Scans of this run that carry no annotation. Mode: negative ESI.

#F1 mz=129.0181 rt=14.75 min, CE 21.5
m/z 85.0281 | 100; 129.0177 | 50; 101.0229 | 27; 84.9832 | 21.

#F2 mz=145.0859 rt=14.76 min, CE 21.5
m/z 115.9193 | 100; 100.9321 | 33; 101.0594 | 25; 83.0488 | 20; 145.0860 | 19; 99.0799 | 11; 116.9192 | 7; 99.9243 | 5; 68.9676 | 3; 57.0238 | 3; 84.0521 | 3; 60.0306 | 2.

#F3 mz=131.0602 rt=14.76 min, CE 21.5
m/z 131.0602 | 100; 87.0436 | 31; 113.9249 | 14; 85.0643 | 7; 99.9241 | 4; 84.8877 | 3; 70.0241 | 3.

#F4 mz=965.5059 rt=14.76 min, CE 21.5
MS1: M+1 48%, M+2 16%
m/z 149.9357 | 100; 193.9261 | 76; 146.9225 | 32; 192.9276 | 25; 147.9197 | 16; 90.9321 | 11; 148.9378 | 7; 91.9298 | 5; 493.3603 | 4; 629.5549 | 4; 751.2677 | 4; 611.2062 | 3; 203.2148 | 3; 103.9302 | 3; 412.6809 | 3; 394.3733 | 3; 83.0124 | 3; 86.8951 | 3.

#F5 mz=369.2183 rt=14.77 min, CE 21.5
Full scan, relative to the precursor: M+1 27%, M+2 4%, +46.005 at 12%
m/z 70.0516 | 100; 295.1816 | 76; 70.0474 | 55; 233.1648 | 43; 159.2081 | 16; 223.2166 | 15; 156.1641 | 14.

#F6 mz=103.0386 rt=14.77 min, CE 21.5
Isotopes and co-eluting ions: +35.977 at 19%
m/z 57.0331 | 100; 70.8947 | 47; 103.0387 | 39; 59.0486 | 31; 99.9237 | 9.

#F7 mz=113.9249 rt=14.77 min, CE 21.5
m/z 68.9942 | 100; 113.9249 | 87; 69.9976 | 85; 71.0306 | 5.

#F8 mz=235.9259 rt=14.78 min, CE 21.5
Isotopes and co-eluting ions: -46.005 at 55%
m/z 178.0395 | 100; 176.0245 | 65; 91.9300 | 28; 103.9189 | 21; 174.0078 | 20; 217.8044 | 18; 157.1299 | 18; 124.9170 | 17.

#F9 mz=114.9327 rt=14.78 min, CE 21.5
m/z 114.9327 | 100; 99.9243 | 66; 68.9943 | 47; 97.9300 | 7; 59.0121 | 7.

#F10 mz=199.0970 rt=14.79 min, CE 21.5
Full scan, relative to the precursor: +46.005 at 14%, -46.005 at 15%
m/z 199.0967 | 100; 155.1064 | 84; 110.9414 | 41; 137.0956 | 35; 156.8940 | 35; 96.9245 | 24; 64.0264 | 15.

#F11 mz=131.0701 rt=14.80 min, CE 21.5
m/z 87.0437 | 100; 113.9250 | 77; 131.0700 | 66; 85.0644 | 49; 113.0232 | 19; 59.0123 | 14; 69.0329 | 11.

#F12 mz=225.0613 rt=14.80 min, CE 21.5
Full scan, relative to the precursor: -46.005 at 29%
m/z 70.9122 | 100; 192.8899 | 38; 89.0229 | 30; 163.8862 | 27; 179.0556 | 25; 181.1229 | 23; 164.8945 | 20; 95.0017 | 17; 63.0354 | 15; 89.9229 | 15.

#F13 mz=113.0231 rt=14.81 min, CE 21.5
m/z 68.9943 | 100; 59.0488 | 1.

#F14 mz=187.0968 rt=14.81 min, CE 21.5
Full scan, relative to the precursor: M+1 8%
m/z 187.0969 | 100; 125.0959 | 46; 158.8926 | 3; 126.0989 | 3; 169.0864 | 2; 159.8929 | 2; 143.8980 | 1; 143.0699 | 1; 142.8972 | 1; 174.8024 | 1; 77.1109 | 1.

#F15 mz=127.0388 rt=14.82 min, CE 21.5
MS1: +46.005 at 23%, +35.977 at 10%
m/z 70.9809 | 100; 83.0486 | 64; 72.6474 | 27; 72.6435 | 26; 109.4706 | 24; 54.5697 | 22; 63.1008 | 22; 56.3242 | 22; 63.1717 | 22; 127.0383 | 21; 50.8214 | 20; 66.3626 | 19.

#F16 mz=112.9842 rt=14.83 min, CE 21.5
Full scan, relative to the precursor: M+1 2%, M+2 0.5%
m/z 68.9942 | 100; 112.9842 | 10; 71.0335 | 1; 59.0487 | 1.

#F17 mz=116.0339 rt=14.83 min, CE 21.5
m/z 99.9243 | 100; 73.0279 | 8; 98.0232 | 5; 100.9246 | 4.

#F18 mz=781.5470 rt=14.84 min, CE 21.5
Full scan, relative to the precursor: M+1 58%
m/z 781.5469 | 100; 113.0227 | 6; 269.2481 | 5; 279.2342 | 3; 683.2470 | 3; 218.8770 | 3; 492.8529 | 3; 346.8595 | 3; 161.9486 | 3.

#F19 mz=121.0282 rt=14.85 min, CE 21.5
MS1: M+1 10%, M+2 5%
m/z 121.0282 | 100; 94.0285 | 7; 85.9738 | 3; 88.9332 | 2.

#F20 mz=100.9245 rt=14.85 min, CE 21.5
m/z 100.9246 | 100; 56.9648 | 3.

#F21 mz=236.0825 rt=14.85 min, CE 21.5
m/z 178.0399 | 100; 176.0244 | 66; 103.9188 | 28; 236.0846 | 18; 174.0103 | 17; 91.9298 | 17; 135.9925 | 14; 61.0610 | 13.

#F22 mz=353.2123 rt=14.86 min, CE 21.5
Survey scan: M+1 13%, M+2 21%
m/z 353.2124 | 100; 322.2881 | 4; 166.1751 | 3; 152.0194 | 3.

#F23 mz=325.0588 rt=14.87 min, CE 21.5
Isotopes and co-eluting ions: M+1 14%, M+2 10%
m/z 325.0588 | 100; 162.0246 | 28; 163.0326 | 15; 65.0464 | 2; 72.0570 | 1.

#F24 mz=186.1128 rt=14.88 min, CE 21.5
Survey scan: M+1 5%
m/z 186.1127 | 100; 125.0959 | 62; 158.8921 | 5; 142.8968 | 3; 169.0857 | 3; 142.0941 | 2; 175.9810 | 2; 59.9613 | 2.

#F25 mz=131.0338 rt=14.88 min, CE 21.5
m/z 87.0437 | 100; 113.9248 | 80; 131.0333 | 58; 85.0644 | 32; 99.9243 | 20.

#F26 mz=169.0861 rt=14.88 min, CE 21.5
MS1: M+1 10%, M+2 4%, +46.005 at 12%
m/z 125.0959 | 100; 169.0862 | 39; 125.0594 | 10; 71.0487 | 7; 97.0647 | 4; 141.0908 | 4; 123.0797 | 3.

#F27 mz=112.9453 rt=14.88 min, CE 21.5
m/z 68.9942 | 100; 59.0487 | 1.

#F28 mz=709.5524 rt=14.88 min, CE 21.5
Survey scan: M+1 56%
m/z 288.2926 | 100; 709.5522 | 50; 241.2171 | 43; 438.2617 | 7; 485.3352 | 2; 241.2420 | 2; 287.2881 | 2; 288.2449 | 1; 420.2520 | 1; 196.0380 | 1.

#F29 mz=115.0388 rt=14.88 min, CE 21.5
m/z 99.9244 | 100; 68.9942 | 50; 70.9124 | 17; 97.9297 | 11; 70.9083 | 8; 71.0487 | 8; 98.0234 | 6; 71.0121 | 6; 115.0386 | 5.

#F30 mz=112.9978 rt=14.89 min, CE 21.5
m/z 68.9942 | 100; 59.0487 | 2; 57.0331 | 1.

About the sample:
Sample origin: Solanum lycopersicum
Instrument: Thermo Q Exactive Plus Orbitrap
Preparation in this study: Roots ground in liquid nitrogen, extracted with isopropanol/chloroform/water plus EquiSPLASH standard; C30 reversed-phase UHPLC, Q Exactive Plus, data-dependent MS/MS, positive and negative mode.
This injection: material: roots; method: C30 reversed phase, negative mode; extract: isopropanol/chloroform/methanol lipid extraction; strain: Moneymaker; treatment: control (no waterlogging)
Project: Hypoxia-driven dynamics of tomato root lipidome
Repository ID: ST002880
